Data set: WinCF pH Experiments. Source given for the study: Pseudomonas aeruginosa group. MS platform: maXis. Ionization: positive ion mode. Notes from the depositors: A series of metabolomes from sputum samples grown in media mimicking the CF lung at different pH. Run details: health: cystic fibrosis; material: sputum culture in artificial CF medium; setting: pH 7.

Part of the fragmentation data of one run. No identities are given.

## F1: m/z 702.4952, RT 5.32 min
549.216 104
544.164 108
438.194 123
401.191 104
291.228 110
290.303 229
289.295 250
289.176 106
288.700 133
288.291 999
288.150 131
287.310 123
287.273 121
287.135 125
282.292 121
235.095 104
184.075 755
172.018 133

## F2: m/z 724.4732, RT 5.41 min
623.015 82
533.056 82
510.046 121
463.139 97
455.195 84
447.673 82
439.229 112
439.189 162
438.196 345
437.190 999
435.315 108
429.042 78
310.284 142
265.008 95
236.101 84
226.115 85
164.882 77
150.116 82

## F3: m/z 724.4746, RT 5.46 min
611.100 59
566.871 49
471.798 58
439.194 116
438.245 79
438.197 337
437.195 999
378.322 54
363.948 51
311.275 50
310.272 62
303.225 51
286.132 53
253.094 56
247.206 62
193.105 49
164.033 62
148.849 48

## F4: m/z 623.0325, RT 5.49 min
623.034 999
567.140 368
541.003 441
540.010 582
533.868 447
477.990 417
437.186 466
427.134 337
384.280 392
371.993 355
343.847 331
338.099 343
335.214 331
335.086 362
288.288 466
282.280 545
216.087 392
155.013 374

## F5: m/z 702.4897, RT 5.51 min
510.167 31
437.186 62
419.282 41
395.130 29
362.042 35
320.950 28
313.054 29
292.104 28
290.311 31
289.291 227
288.289 999
246.987 32
236.954 30
234.135 29
231.182 31
185.074 50
184.073 231
172.894 38

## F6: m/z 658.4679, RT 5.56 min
656.378 75
490.951 82
438.203 86
437.262 66
437.189 208
263.237 63
252.200 86
246.269 65
245.264 316
244.263 999
243.290 70
242.305 96
242.284 75
237.184 76
184.084 91
142.962 78
125.014 63
119.088 111

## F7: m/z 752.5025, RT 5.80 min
675.186 81
439.195 93
438.198 396
437.190 999
436.780 74
436.248 68
436.145 68
416.219 75
357.180 81
340.270 86
337.102 183
335.214 126
311.256 66
184.069 67
139.058 69
133.082 73
125.065 70
119.076 80

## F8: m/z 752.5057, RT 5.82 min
694.511 132
511.116 74
489.135 75
487.975 85
438.202 277
437.191 999
365.273 69
338.305 162
338.108 126
337.236 85
337.107 97
323.266 79
297.113 79
265.255 86
200.982 75
184.071 74
177.076 70
128.077 70

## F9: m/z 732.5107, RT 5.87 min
599.471 103
437.190 282
353.235 96
339.293 90
338.315 89
321.238 90
319.346 95
319.254 165
318.300 351
318.228 93
316.317 281
282.280 145
269.172 97
223.097 87
185.073 133
184.073 999
183.990 92
133.069 109

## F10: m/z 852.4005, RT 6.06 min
633.429 75
524.289 89
464.939 80
451.084 80
440.223 88
439.195 154
438.198 311
437.270 95
437.194 999
432.100 80
402.734 94
399.017 72
383.137 79
366.144 80
316.310 123
284.307 78
186.080 130
184.069 76

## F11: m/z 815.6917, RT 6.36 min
605.594 143
545.337 176
524.280 130
521.290 95
518.316 117
504.300 106
471.980 141
459.254 95
437.186 115
366.128 95
259.170 96
245.048 113
229.089 98
184.075 999
177.965 95
173.117 98
150.057 106
104.109 117

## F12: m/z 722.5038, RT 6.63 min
551.481 153
528.288 172
371.234 162
292.235 203
291.234 381
273.214 167
265.156 155
221.139 260
189.129 229
189.091 155
185.077 226
184.075 999
177.111 424
166.096 153
155.021 188
133.085 672
127.153 165
89.064 160

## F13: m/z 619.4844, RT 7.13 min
539.997 48
472.390 38
467.285 36
395.972 35
361.200 35
343.215 46
323.246 39
322.243 172
321.242 999
319.231 32
282.275 42
279.274 34
274.087 32
271.225 56
259.241 36
154.121 38
142.955 32
133.082 35

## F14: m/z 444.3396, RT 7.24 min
444.338 999
417.277 242
386.363 234
301.859 234
296.290 238
268.943 272
227.020 286
226.054 251
210.971 247
188.075 251
183.176 247
167.035 238
166.086 277
165.111 242
151.162 247
136.074 234
114.012 277
101.074 272

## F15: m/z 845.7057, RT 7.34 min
661.620 68
622.195 67
538.387 104
495.560 70
434.937 64
369.398 66
365.294 80
334.951 73
300.169 73
282.264 80
265.163 70
263.253 78
245.122 72
222.927 73
185.071 70
184.073 999
104.105 65
99.062 74

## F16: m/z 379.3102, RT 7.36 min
379.312 999
377.349 269
376.253 119
362.362 194
340.211 127
338.684 119
321.228 121
319.200 114
311.260 119
280.265 117
264.274 129
192.192 142
189.102 119
184.072 216
114.091 135
111.113 139
111.098 125
105.058 125

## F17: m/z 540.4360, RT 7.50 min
540.432 387
306.168 146
297.178 201
271.283 365
270.279 645
270.169 159
267.233 153
241.107 153
222.142 148
179.185 159
177.115 427
159.077 172
157.122 155
134.088 303
133.116 139
133.086 999
124.890 153
121.083 148

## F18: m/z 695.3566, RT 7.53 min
646.449 190
638.296 180
636.266 228
581.241 196
580.817 180
552.527 186
521.298 196
515.379 193
407.168 212
369.199 183
347.146 218
341.311 186
339.287 215
261.171 199
241.112 202
239.226 190
184.075 999
104.107 212

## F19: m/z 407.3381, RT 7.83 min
407.344 999
387.193 82
322.669 86
295.159 80
294.364 88
266.284 78
264.272 173
239.104 85
213.163 83
205.120 94
184.076 478
183.085 96
182.082 85
165.125 108
155.013 82
152.102 108
152.063 85
135.121 93

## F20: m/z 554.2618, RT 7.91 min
554.258 999
419.176 259
389.340 222
327.205 194
301.217 398
286.309 312
270.292 278
233.087 197
195.147 213
184.074 213
181.084 191
179.129 219
140.066 210
133.083 355
125.001 225
120.089 204
109.106 194
104.105 191

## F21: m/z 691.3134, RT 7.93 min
691.317 414
614.265 90
548.709 89
531.007 84
397.220 69
376.308 60
343.192 70
327.216 63
282.287 99
282.129 64
265.269 70
257.261 64
185.074 271
184.074 999
140.042 74
133.090 78
125.004 85
99.951 73

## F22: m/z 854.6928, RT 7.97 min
852.606 96
838.725 87
580.549 87
578.498 137
577.515 87
576.502 87
575.519 143
532.491 116
502.492 84
405.054 82
286.061 90
283.029 87
264.261 84
217.096 89
213.111 80
204.089 133
185.073 162
184.072 999

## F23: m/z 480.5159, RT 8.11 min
480.516 999
446.215 146
433.368 291
420.366 132
349.138 148
348.292 132
319.360 120
317.314 162
282.313 125
257.273 127
256.264 122
254.288 165
246.216 155
181.130 125
177.134 150
155.009 237
142.030 115
110.072 146

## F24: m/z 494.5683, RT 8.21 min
494.568 999
488.469 61
476.369 51
425.318 60
376.803 52
346.781 47
301.226 47
300.985 55
286.312 51
280.103 54
270.284 70
246.242 59
227.148 53
212.100 50
207.124 57
191.158 58
183.156 50
151.148 59

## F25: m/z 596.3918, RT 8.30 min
594.473 169
413.466 144
413.388 184
412.394 160
411.383 999
368.302 133
367.178 164
327.215 133
298.304 202
286.308 280
284.326 158
215.179 151
214.084 131
194.203 138
173.019 266
147.106 138
106.051 144
98.060 129

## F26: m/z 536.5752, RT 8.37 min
536.574 999
520.564 193
492.573 210
398.416 226
398.382 296
397.377 466
383.260 226
366.390 230
356.264 256
336.831 230
309.204 193
286.299 206
259.285 200
256.263 316
232.174 213
224.238 190
149.133 230
149.034 206

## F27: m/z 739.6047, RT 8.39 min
736.570 46
682.477 42
680.521 25
642.373 27
603.532 27
551.309 27
383.301 40
382.300 300
381.296 999
381.062 37
313.275 35
292.151 33
267.261 27
207.152 28
186.081 52
185.072 51
184.074 545
133.903 28

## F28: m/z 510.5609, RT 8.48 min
510.564 999
508.585 89
492.549 96
460.286 64
429.325 57
404.311 60
307.122 55
286.311 86
284.320 58
283.323 113
282.311 137
270.327 58
254.290 159
251.237 56
241.149 60
214.113 55
174.157 61
133.088 58

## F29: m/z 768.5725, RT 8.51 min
709.527 122
709.508 81
707.473 73
669.453 73
629.574 83
628.532 81
627.530 106
623.510 85
520.540 61
480.515 146
408.219 62
389.389 60
341.297 72
186.078 84
185.072 69
184.072 999
154.044 62
118.087 61

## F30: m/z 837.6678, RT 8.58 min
835.624 170
778.583 119
575.501 115
495.588 97
492.468 115
339.336 88
317.204 80
283.012 83
217.111 86
213.233 86
204.092 135
186.112 94
186.071 88
185.077 169
184.130 84
184.073 999
173.080 97
112.049 98
